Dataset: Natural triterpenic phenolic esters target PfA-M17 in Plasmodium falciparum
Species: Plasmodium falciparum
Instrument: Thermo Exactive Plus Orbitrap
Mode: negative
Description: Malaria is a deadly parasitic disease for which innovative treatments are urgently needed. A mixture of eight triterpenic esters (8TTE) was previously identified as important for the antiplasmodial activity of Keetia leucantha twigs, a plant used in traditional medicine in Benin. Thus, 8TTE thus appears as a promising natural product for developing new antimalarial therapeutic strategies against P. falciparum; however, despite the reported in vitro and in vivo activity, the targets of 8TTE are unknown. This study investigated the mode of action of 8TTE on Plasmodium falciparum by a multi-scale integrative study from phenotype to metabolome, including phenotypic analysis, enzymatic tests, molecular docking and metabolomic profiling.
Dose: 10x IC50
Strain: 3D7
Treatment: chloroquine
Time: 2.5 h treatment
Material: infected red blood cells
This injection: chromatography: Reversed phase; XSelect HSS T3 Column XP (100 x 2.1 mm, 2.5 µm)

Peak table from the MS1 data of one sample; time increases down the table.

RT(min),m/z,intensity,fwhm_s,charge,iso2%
19.15,526.384,8.0e5,9,1,-
19.15,427.352,7.8e5,10,-,-
19.15,540.399,6.4e5,9,-,-
19.15,404.263,4.5e5,5,-,-
19.15,335.209,2.7e6,9,1,28
19.15,375.248,2.3e6,8,1,-
19.15,407.253,1.7e6,6,1,-
19.15,543.363,1.5e6,8,1,-
19.15,331.178,1.2e6,9,-,-
19.15,580.394,7.8e5,4,-,-
19.15,627.420,7.0e5,7,-,-
19.15,343.222,5.7e5,40,-,-
19.15,303.228,5.4e5,4,-,-
19.15,481.399,4.7e5,7,-,-
19.15,346.203,4.6e5,4,-,-
19.16,613.404,4.4e6,4,1,-
19.16,313.212,2.3e6,10,1,-
19.16,355.222,2.3e6,11,1,-
19.16,351.264,2.2e6,6,1,-
19.16,612.420,1.7e6,8,1,-
19.16,577.383,1.5e6,4,1,-
19.16,370.222,1.4e6,15,1,-
19.16,387.240,1.3e6,6,1,30
19.16,565.383,1.3e6,9,1,-
19.16,573.410,1.0e6,4,-,-
19.16,525.352,9.7e5,12,1,-
19.16,327.180,8.8e5,10,-,-
19.16,591.399,8.6e5,9,-,-
19.16,585.410,7.1e5,6,-,-
19.16,556.430,7.0e5,6,-,-
19.16,386.289,5.7e5,6,-,-
19.16,296.150,5.2e5,5,-,-
19.16,296.176,5.2e5,4,-,-
19.16,649.440,4.9e5,10,-,-
19.17,596.425,4.2e6,5,1,-
19.17,594.410,1.8e6,5,1,-
19.17,610.404,1.3e6,5,1,-
19.17,552.399,1.1e6,6,1,-
19.17,252.196,1.0e6,11,-,-
19.17,582.409,6.9e5,19,-,-
19.18,592.394,3.1e6,4,1,-
19.18,648.456,2.0e6,4,1,-
19.18,607.394,2.0e6,4,1,-
19.18,318.227,1.8e6,11,1,-
19.18,251.175,1.0e6,17,-,-
19.18,583.394,7.9e5,8,1,-
19.18,555.399,7.5e5,5,-,-
19.18,664.451,7.3e5,7,1,-
19.18,439.352,6.7e5,8,-,-
19.18,636.493,6.2e5,6,-,-
19.18,401.213,5.6e5,6,-,-
19.18,280.227,5.5e5,5,-,-
19.19,315.191,1.8e6,4,1,-
19.19,609.373,1.6e6,5,1,-
19.19,402.209,1.2e6,6,-,-
19.19,358.258,8.8e5,7,-,-
19.19,293.175,8.5e5,6,-,-
19.19,634.477,5.8e5,5,-,-
19.19,255.170,5.2e5,7,-,-
19.20,606.410,1.9e6,4,1,-
19.20,359.290,1.3e6,8,-,-
19.20,372.218,1.0e6,6,-,-
19.20,620.425,7.2e5,5,1,-
19.20,523.336,6.1e5,6,-,-
19.20,647.425,5.4e5,3,-,-
19.20,652.451,5.3e5,7,-,-
19.20,359.225,4.6e5,22,-,-
19.21,397.305,2.7e6,11,1,-
19.21,358.203,1.9e6,6,1,-
19.21,610.441,1.6e6,5,1,-
19.21,580.430,1.5e6,4,1,-
19.21,366.227,1.4e6,15,1,-
19.21,594.446,1.1e6,4,1,-
19.21,624.420,7.6e5,7,1,-
19.21,623.497,5.6e5,4,-,-
19.21,337.212,5.5e5,23,-,-
19.21,308.222,4.7e5,15,-,-
19.21,387.248,4.6e5,16,-,-
19.22,309.217,4.4e6,6,1,-
19.22,622.513,1.3e6,4,1,-
19.22,608.425,8.8e5,7,-,-
19.22,609.482,6.6e5,4,-,-
19.22,381.238,6.4e5,18,-,-
19.22,451.316,6.1e5,4,-,-
19.22,650.434,4.6e5,9,-,-
19.22,629.508,4.3e5,4,-,-
19.23,596.534,3.8e6,4,1,-
19.23,371.290,3.1e6,4,1,-
19.23,278.175,3.0e6,6,1,-
19.23,645.457,2.7e6,3,1,-
19.23,425.337,2.6e6,5,1,-
19.23,313.248,2.3e6,5,1,-
19.23,349.224,1.6e6,4,-,-
19.23,626.436,9.7e5,6,-,-
19.23,612.529,8.4e5,5,1,-
19.23,337.285,7.9e5,7,-,-
19.23,344.257,7.6e5,5,-,-
19.23,258.170,7.6e5,6,-,-
19.23,625.586,7.6e5,4,-,-
19.23,510.389,6.8e5,4,-,-
19.23,626.545,6.4e5,4,-,-
19.23,345.194,6.3e5,4,-,-
19.23,659.472,5.8e5,3,-,-
19.23,568.503,5.5e5,6,-,-
19.23,307.238,5.5e5,5,-,-
19.24,373.310,1.9e6,5,1,85
19.24,423.321,1.8e6,11,1,-
19.24,373.261,1.2e6,7,1,39
19.24,345.238,1.2e6,20,-,-
19.24,331.238,7.8e5,4,-,-
19.24,663.468,7.6e5,4,-,-
19.24,368.206,7.4e5,6,-,-
19.24,541.456,6.5e5,4,-,-
19.24,347.209,6.2e5,5,-,-
19.24,317.199,5.7e5,4,-,-
19.24,418.313,5.2e5,4,-,-
19.24,610.513,5.1e5,3,-,-
19.24,351.222,5.0e5,4,-,-
19.25,428.311,2.7e6,5,1,-
19.25,661.452,2.1e6,5,1,-
19.25,313.164,1.8e6,4,1,-
19.25,581.487,1.3e6,4,1,-
19.25,661.561,1.2e6,4,1,-
19.25,702.514,1.2e6,3,1,-
19.25,304.167,1.1e6,4,-,-
19.25,697.535,1.1e6,4,1,-
19.25,575.415,1.1e6,4,-,-
19.25,351.227,1.0e6,12,-,-
19.25,333.194,5.4e5,9,-,-
19.25,258.206,5.3e5,11,-,-
19.25,540.436,5.0e5,6,-,-
19.25,605.462,4.3e5,3,-,-
19.26,356.243,2.3e6,12,-,-
19.26,384.241,1.9e6,4,1,34
19.26,401.264,8.4e5,8,-,-
19.26,410.289,6.7e5,6,-,-
19.26,405.251,6.6e5,10,-,-
19.27,636.456,4.3e6,4,1,-
19.27,429.295,3.1e6,9,1,-
19.27,593.415,1.9e6,7,1,-
19.27,329.195,1.5e6,6,1,-
19.27,631.477,1.4e6,4,1,-
19.27,269.175,1.2e6,8,-,-
19.27,495.342,6.3e5,9,-,-
19.27,593.487,5.9e5,6,-,-
19.27,561.388,5.1e5,4,-,-
19.27,340.231,4.6e5,6,-,-
19.28,373.269,4.8e6,15,1,-
19.28,276.159,4.7e6,5,1,-
19.28,424.305,4.4e6,5,1,-
19.28,625.513,3.0e6,4,1,-
19.28,456.295,8.5e5,6,-,-
19.28,368.290,8.0e5,6,-,-
19.28,551.441,7.4e5,4,-,-
19.28,322.274,5.8e5,6,-,-
19.28,438.284,4.8e5,6,-,-
19.28,450.320,4.7e5,3,-,-
19.29,559.373,2.5e6,4,1,-
19.29,567.399,1.9e6,6,1,-
19.29,567.435,1.2e6,7,1,-
19.29,372.237,1.1e6,8,1,-
19.29,603.435,1.1e6,4,1,-
19.29,523.373,9.9e5,8,1,-
19.29,609.409,7.2e5,8,-,-
19.29,569.415,6.2e5,7,-,-
19.29,455.384,6.1e5,35,-,-
19.29,497.394,5.8e5,7,-,-
19.29,440.300,5.7e5,6,-,-
19.29,512.357,5.1e5,5,-,-
19.29,537.389,3.6e6,4,1,-
19.29,358.222,2.4e6,30,-,-
19.29,567.472,1.6e6,6,1,-
19.29,253.167,9.2e5,4,-,-
19.30,582.446,3.3e6,6,1,-
19.30,269.186,2.4e6,4,1,-
19.30,581.415,1.8e6,7,1,-
19.30,442.315,1.3e6,6,1,-
19.30,386.253,1.1e6,9,-,-
19.30,583.467,8.4e5,6,-,-
19.30,293.222,7.3e5,6,-,-
19.31,553.420,2.6e6,4,1,-
19.31,583.430,2.1e6,4,1,-
19.31,316.248,2.0e6,6,1,-
19.31,563.404,1.6e6,7,1,-
19.31,400.232,1.2e6,7,-,-
19.31,666.467,1.2e6,4,1,-
19.31,578.415,1.1e6,5,1,-
19.31,551.404,7.4e5,7,-,-
19.31,256.227,7.3e5,5,-,-
19.31,549.389,6.2e5,6,-,-
19.31,493.363,5.6e5,8,-,-
19.31,564.389,5.1e5,4,-,-
19.31,708.186,4.5e5,4,-,-
19.32,597.410,4.3e6,4,1,-
19.32,270.206,3.5e6,6,1,-
19.32,520.362,1.9e6,3,1,-
19.32,595.430,1.4e6,4,1,-
19.32,401.336,1.1e6,8,-,-
19.32,333.217,9.6e5,5,-,-
19.32,496.362,6.8e5,4,-,-
